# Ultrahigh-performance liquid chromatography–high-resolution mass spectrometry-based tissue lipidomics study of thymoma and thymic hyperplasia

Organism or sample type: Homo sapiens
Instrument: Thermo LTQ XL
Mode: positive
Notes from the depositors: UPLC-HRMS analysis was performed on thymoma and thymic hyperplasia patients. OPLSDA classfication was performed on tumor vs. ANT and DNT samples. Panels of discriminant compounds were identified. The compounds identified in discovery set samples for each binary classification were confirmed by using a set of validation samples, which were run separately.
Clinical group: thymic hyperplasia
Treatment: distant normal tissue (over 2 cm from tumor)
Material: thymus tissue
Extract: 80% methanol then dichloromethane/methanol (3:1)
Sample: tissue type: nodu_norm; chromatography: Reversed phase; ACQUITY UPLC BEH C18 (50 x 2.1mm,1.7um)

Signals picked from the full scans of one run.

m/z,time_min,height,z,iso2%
384.336,5.58,2.0e4,-,-
429.391,5.58,6.6e3,1,-
338.335,5.58,5.4e3,-,-
100.112,5.60,6.7e3,-,-
615.741,5.60,3.6e3,-,-
738.503,5.63,4.0e3,-,-
624.416,5.63,3.5e3,-,-
630.418,5.63,3.3e3,-,-
100.075,5.65,7.3e3,-,-
384.328,5.65,5.9e3,-,-
385.359,5.68,5.4e3,-,-
115.123,5.70,6.7e3,-,-
296.186,5.70,3.8e3,-,-
857.605,5.70,3.7e3,-,-
139.123,5.70,3.5e3,-,-
179.064,5.70,3.3e3,-,-
760.510,5.72,4.2e3,-,-
145.017,5.73,3.4e3,-,-
485.466,5.75,8.6e3,-,-
338.333,5.75,6.4e3,-,-
631.494,5.75,6.0e3,-,-
338.324,5.75,3.6e3,-,-
301.141,5.75,3.3e3,-,-
586.437,5.77,8.2e3,1,-
452.361,5.78,2.6e4,1,-
200.009,5.78,8.7e3,-,-
468.335,5.78,8.5e3,-,-
494.491,5.78,8.3e3,1,-
218.139,5.78,8.3e3,-,-
489.428,5.78,8.0e3,-,-
501.333,5.78,3.8e3,-,-
131.117,5.78,3.8e3,-,-
536.176,5.78,3.5e3,-,-
200.012,5.80,4.0e3,-,-
835.702,5.80,3.4e3,-,-
384.336,5.82,1.5e4,-,-
463.377,5.82,6.1e3,-,-
505.424,5.82,4.6e3,-,-
383.334,5.82,4.4e3,-,-
153.102,5.82,3.5e3,-,-
314.269,5.82,3.3e3,-,-
544.455,5.83,7.6e3,-,-
485.359,5.83,5.5e3,-,-
740.522,5.83,3.8e3,-,-
660.638,5.83,3.6e3,-,-
480.549,5.85,4.5e4,1,-
198.134,5.85,1.0e4,-,-
745.567,5.85,4.2e3,-,-
386.360,5.85,3.6e3,-,-
134.987,5.87,5.0e3,-,-
492.549,5.88,2.1e4,-,-
744.550,5.88,6.7e3,1,-
741.560,5.88,4.3e3,-,-
429.419,5.92,6.0e3,-,-
1194.818,5.93,4.4e4,1,30
429.415,5.93,9.2e3,-,-
493.552,5.93,8.4e3,-,-
764.558,5.93,7.6e3,-,-
384.322,5.93,6.2e3,-,-
385.360,5.93,5.2e3,-,-
200.002,5.95,3.6e3,-,-
258.171,5.95,3.3e3,-,-
384.337,5.97,1.6e4,1,-
130.049,5.97,3.7e3,-,-
1199.771,5.97,3.6e3,-,-
832.583,5.99,1.3e4,1,-
338.328,5.99,6.0e3,-,-
147.055,5.99,3.9e3,-,-
966.379,5.99,3.4e3,-,-
765.560,5.99,3.3e3,-,-
198.136,6.02,9.5e3,-,-
385.362,6.02,4.1e3,-,-
232.049,6.02,3.3e3,-,-
800.012,6.05,4.2e3,-,-
510.487,6.07,1.2e4,1,-
187.047,6.09,3.4e3,-,-
780.644,6.10,4.8e3,-,-
719.629,6.10,3.9e3,-,-
198.133,6.14,1.0e4,-,-
504.380,6.14,3.5e3,-,-
725.554,6.16,8.8e3,1,-
188.071,6.16,3.5e3,-,-
371.265,6.17,4.9e3,2,-
767.576,6.17,3.6e3,-,-
112.050,6.19,3.9e3,-,-
773.542,6.19,3.7e3,-,-
473.394,6.19,3.5e3,-,-
703.600,6.21,9.2e3,1,-
429.396,6.21,7.9e3,-,-
740.557,6.21,7.0e3,1,-
385.343,6.21,4.4e3,-,-
703.537,6.21,4.3e3,-,-
703.517,6.21,4.1e3,-,-
766.573,6.22,5.6e3,-,-
787.527,6.22,4.3e3,-,-
789.679,6.22,3.7e3,-,-
127.086,6.24,3.9e3,-,-
518.491,6.24,3.8e3,-,-
338.322,6.24,3.4e3,-,-
384.338,6.26,1.5e4,-,-
